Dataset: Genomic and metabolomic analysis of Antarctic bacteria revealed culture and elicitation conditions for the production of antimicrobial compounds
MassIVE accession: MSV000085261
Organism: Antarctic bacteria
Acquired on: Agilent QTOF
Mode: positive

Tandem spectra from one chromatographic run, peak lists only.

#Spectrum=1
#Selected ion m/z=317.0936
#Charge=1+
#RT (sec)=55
mz,Relative
67.028,37
77.019,46
105.041,58
115.025,100
127.023,60
128.019,37
152.019,54
158.033,54
210.020,40
231.043,67

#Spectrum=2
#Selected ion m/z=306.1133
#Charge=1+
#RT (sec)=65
mz,Relative
65.031,72
77.029,38
89.028,29
91.042,31
115.040,100
116.047,27
127.038,19
128.045,59
140.035,20
157.046,20

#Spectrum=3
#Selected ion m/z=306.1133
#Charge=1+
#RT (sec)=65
mz,Relative
65.031,81
75.013,20
77.029,29
91.043,56
114.032,25
115.041,100
128.046,44
129.053,25
141.037,30
231.074,26

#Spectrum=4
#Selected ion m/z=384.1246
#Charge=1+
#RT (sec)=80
mz,Relative
77.020,41
91.031,45
115.028,38
121.000,39
131.013,38
165.030,99
189.023,100
202.028,83
209.032,52
219.025,48

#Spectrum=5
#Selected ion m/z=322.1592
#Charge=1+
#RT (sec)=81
mz,Relative
53.027,25
55.042,38
56.037,25
71.045,100
76.003,17
81.051,41
88.001,26
98.074,33
99.074,15
185.066,13

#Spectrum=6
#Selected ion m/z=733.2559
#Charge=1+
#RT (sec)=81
mz,Relative
86.041,38
96.034,26
98.037,100
125.041,17
139.050,37
267.069,27
281.029,17
341.945,28
358.967,22
488.998,79

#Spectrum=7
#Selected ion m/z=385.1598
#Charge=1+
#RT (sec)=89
mz,Relative
79.031,42
81.049,100
86.071,37
93.042,38
106.038,57
115.021,37
129.034,64
167.023,52
203.020,40
220.028,42

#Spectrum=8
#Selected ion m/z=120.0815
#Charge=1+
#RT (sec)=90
mz,Relative
50.002,37
51.008,100
52.018,16
60.987,5
63.005,14
64.909,9
65.021,9
75.001,13

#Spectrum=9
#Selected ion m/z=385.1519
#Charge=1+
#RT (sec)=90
mz,Relative
55.042,63
72.058,64
80.028,100
117.028,93
130.038,57
142.034,87
152.023,52
153.026,63
159.041,85
182.029,58

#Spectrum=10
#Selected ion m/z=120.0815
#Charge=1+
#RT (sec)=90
mz,Relative
50.002,63
51.008,100
55.919,15
61.998,8
63.003,7
73.994,8
76.007,8

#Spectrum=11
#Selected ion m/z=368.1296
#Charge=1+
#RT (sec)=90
mz,Relative
65.022,40
77.017,26
152.022,24
178.030,30
200.009,20
202.022,100
203.024,27
217.027,23
227.011,29
246.025,21

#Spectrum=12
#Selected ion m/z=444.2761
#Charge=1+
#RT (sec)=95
mz,Relative
67.047,51
81.061,100
91.046,62
105.057,94
142.061,47
143.070,62
157.082,73
167.067,61
169.083,62
179.066,55

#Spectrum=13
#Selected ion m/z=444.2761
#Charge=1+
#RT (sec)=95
mz,Relative
55.047,74
79.044,77
91.045,72
93.060,65
95.072,65
105.057,77
143.068,78
157.084,81
179.064,72
183.097,100

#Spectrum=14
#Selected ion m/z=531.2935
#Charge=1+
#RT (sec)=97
mz,Relative
98.061,69
135.026,61
135.048,44
140.073,49
157.098,47
169.098,81
247.129,100
251.186,74
319.111,68
321.090,60

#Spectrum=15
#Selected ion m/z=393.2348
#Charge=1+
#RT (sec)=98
mz,Relative
55.041,94
77.022,75
81.046,63
91.032,58
92.028,63
115.027,81
116.022,100
146.068,58
189.019,75
259.035,72

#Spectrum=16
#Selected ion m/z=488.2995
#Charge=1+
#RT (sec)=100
mz,Relative
77.004,63
81.037,40
95.044,45
98.933,44
99.006,58
107.040,100
130.009,50
171.013,37
182.987,39
211.056,45

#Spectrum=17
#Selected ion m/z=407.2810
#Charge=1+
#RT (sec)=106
mz,Relative
55.032,92
67.027,47
79.023,39
81.037,53
91.018,100
105.027,92
107.042,30
131.031,33
142.020,39
155.022,42

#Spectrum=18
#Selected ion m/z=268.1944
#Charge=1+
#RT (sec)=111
mz,Relative
65.011,22
77.006,35
80.017,29
91.016,35
107.016,27
117.007,34
118.016,44
128.009,25
167.003,100
168.008,55

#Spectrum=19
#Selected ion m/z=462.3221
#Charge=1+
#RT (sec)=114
mz,Relative
55.040,52
67.037,68
79.033,72
81.048,66
91.032,95
93.044,58
95.059,57
119.053,70
131.049,61
145.062,100

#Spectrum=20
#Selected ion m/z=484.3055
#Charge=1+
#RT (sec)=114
mz,Relative
53.021,37
55.038,100
56.035,39
58.050,79
67.036,81
69.051,48
71.030,39
79.031,89
84.058,47
99.014,42

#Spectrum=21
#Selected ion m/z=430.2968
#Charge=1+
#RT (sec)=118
mz,Relative
55.048,73
67.046,61
77.030,99
79.045,70
81.061,100
91.044,81
105.058,59
119.072,81
145.083,79
157.083,47

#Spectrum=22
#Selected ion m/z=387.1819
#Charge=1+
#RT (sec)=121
mz,Relative
51.018,5
77.030,56
79.046,54
91.042,13
93.058,6
103.042,18
104.046,6
105.059,100
106.061,12

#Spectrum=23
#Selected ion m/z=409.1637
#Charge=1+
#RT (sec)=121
mz,Relative
55.047,48
67.046,100
91.045,53
98.961,48
140.033,49
162.018,88
182.044,68
236.110,73
273.075,50
279.046,50

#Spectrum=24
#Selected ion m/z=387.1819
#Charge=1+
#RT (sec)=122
mz,Relative
77.030,61
79.046,49
81.060,5
91.043,11
95.077,4
103.042,23
105.059,100
106.061,6
157.080,4

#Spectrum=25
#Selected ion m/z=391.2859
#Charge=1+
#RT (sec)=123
mz,Relative
55.048,41
57.064,100
67.046,31
77.030,25
79.046,32
81.060,36
91.044,38
93.060,19
105.058,34
107.076,17

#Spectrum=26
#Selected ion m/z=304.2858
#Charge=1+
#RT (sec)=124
mz,Relative
55.047,22
56.043,100
57.063,36
88.065,54
89.067,7
91.046,6
209.085,10

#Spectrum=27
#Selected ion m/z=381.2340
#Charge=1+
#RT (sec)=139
mz,Relative
65.032,66
92.039,55
165.053,16
192.057,25
193.065,22
194.073,15
204.057,100
205.062,53
219.065,14
297.103,16

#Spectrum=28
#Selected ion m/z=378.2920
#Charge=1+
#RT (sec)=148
mz,Relative
55.055,21
92.049,13
93.058,18
107.061,29
119.061,18
167.073,100
168.081,32
183.091,19
184.099,58
185.102,15

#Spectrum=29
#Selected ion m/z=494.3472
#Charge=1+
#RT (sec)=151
mz,Relative
55.063,15
57.043,18
57.079,13
58.075,100
59.056,12
59.083,63
60.091,14
67.065,62
91.070,16
95.102,12

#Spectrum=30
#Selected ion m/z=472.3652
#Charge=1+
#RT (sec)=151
mz,Relative
55.064,28
57.043,29
57.079,21
58.075,100
59.083,36
60.092,20
67.065,8
69.082,12
91.069,11
153.096,13

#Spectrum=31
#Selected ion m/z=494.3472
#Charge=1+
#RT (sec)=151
mz,Relative
57.041,19
58.076,100
59.082,61
60.092,30
67.067,20
71.085,17
79.065,14
85.116,18
99.024,24
154.089,19

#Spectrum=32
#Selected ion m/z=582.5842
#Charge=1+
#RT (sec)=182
mz,Relative
55.064,8
57.080,100
69.082,10
70.077,37
71.099,35
85.118,7
88.093,37
102.111,16
106.107,6
311.354,7

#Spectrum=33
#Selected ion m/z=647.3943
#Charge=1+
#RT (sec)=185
mz,Relative
85.027,25
93.074,27
99.045,35
103.052,25
105.067,100
121.059,25
121.100,37
122.067,26
174.123,40
287.149,60
